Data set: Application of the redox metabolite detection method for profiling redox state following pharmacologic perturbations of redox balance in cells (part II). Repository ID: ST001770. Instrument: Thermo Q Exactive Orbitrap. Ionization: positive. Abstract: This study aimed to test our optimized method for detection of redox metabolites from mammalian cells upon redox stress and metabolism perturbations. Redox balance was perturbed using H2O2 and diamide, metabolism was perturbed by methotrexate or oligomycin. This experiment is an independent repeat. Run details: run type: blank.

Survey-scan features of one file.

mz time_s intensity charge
233.967 1037 1.1e5 -
260.943 1039 6.6e4 -
180.003 1041 3.3e5 -
156.987 1043 1.2e5 -
274.944 1043 8.8e4 1
304.945 1043 8.6e4 -
223.980 1043 5.8e4 -
212.105 1043 5.0e4 -
125.096 1045 5.3e4 -
139.018 1048 6.4e4 -
257.153 1050 6.9e4 -
448.363 1050 5.2e4 -
212.084 1052 5.6e4 -
360.902 1054 7.8e4 -
276.945 1054 5.0e4 -
139.017 1056 4.9e4 -
203.993 1061 1.0e5 -
256.958 1065 8.8e4 -
139.018 1065 5.1e4 -
90.091 1069 4.7e4 -
212.085 1074 5.6e4 -
139.017 1091 5.0e4 -
212.105 1096 5.7e4 -
119.086 1098 1.4e5 -
247.226 1100 4.9e4 -
183.939 1102 6.2e4 -
185.940 1102 5.3e4 -
222.965 1102 4.9e4 -
181.939 1107 1.6e5 -
138.103 1109 4.8e4 -
338.907 1109 4.7e4 -
280.917 1124 6.1e4 -
320.896 1126 5.0e4 -
338.894 1131 9.2e4 -
128.953 1135 8.6e5 -
124.087 1142 5.4e5 -
135.102 1142 5.1e5 -
164.930 1142 2.3e5 -
266.922 1142 1.5e5 -
202.922 1142 1.5e5 -
224.909 1142 1.1e5 -
203.223 1142 6.5e4 -
372.886 1146 8.6e4 -
280.910 1146 6.9e4 -
128.953 1148 1.9e6 -
484.895 1148 3.0e5 -
168.946 1148 2.5e5 -
286.928 1148 2.1e5 -
226.904 1148 1.2e5 -
284.920 1148 1.0e5 -
266.897 1148 6.4e4 -
240.930 1148 6.0e4 -
352.899 1148 5.8e4 -
318.900 1148 4.8e4 -
330.873 1148 4.8e4 -
180.964 1150 6.1e5 -
234.917 1150 4.5e5 -
274.910 1150 2.5e5 -
240.943 1150 1.5e5 -
186.912 1150 1.5e5 -
119.085 1150 1.4e5 -
378.878 1150 1.0e5 -
306.902 1150 8.6e4 -
186.944 1150 8.6e4 -
380.873 1150 7.2e4 -
272.915 1150 6.5e4 -
346.907 1150 5.8e4 -
264.901 1150 5.4e4 -
418.871 1150 5.1e4 -
340.882 1153 1.2e5 -
378.905 1153 1.2e5 -
312.907 1153 1.0e5 -
438.858 1153 7.0e4 -
226.936 1153 5.9e4 -
346.894 1153 4.8e4 -
206.943 1155 2.4e5 -
162.953 1155 1.2e5 -
306.914 1155 1.0e5 -
268.893 1155 9.7e4 -
302.898 1155 5.7e4 -
316.904 1155 5.7e4 -
308.884 1155 5.1e4 -
280.935 1157 1.3e5 -
340.915 1157 5.7e4 -
324.880 1157 4.8e4 -
135.102 1170 3.6e5 -
212.084 1181 4.6e4 -
144.927 1192 7.4e4 -
139.017 1192 4.7e4 -
250.051 1199 6.4e4 -
139.018 1205 5.3e4 -
212.084 1205 4.6e4 -
98.984 1207 9.6e4 -
212.086 1223 4.5e4 -
135.102 1234 3.4e5 -
212.085 1234 5.4e4 -
74.096 1240 7.0e5 -
98.984 1247 8.9e4 -
171.100 1253 4.6e4 -
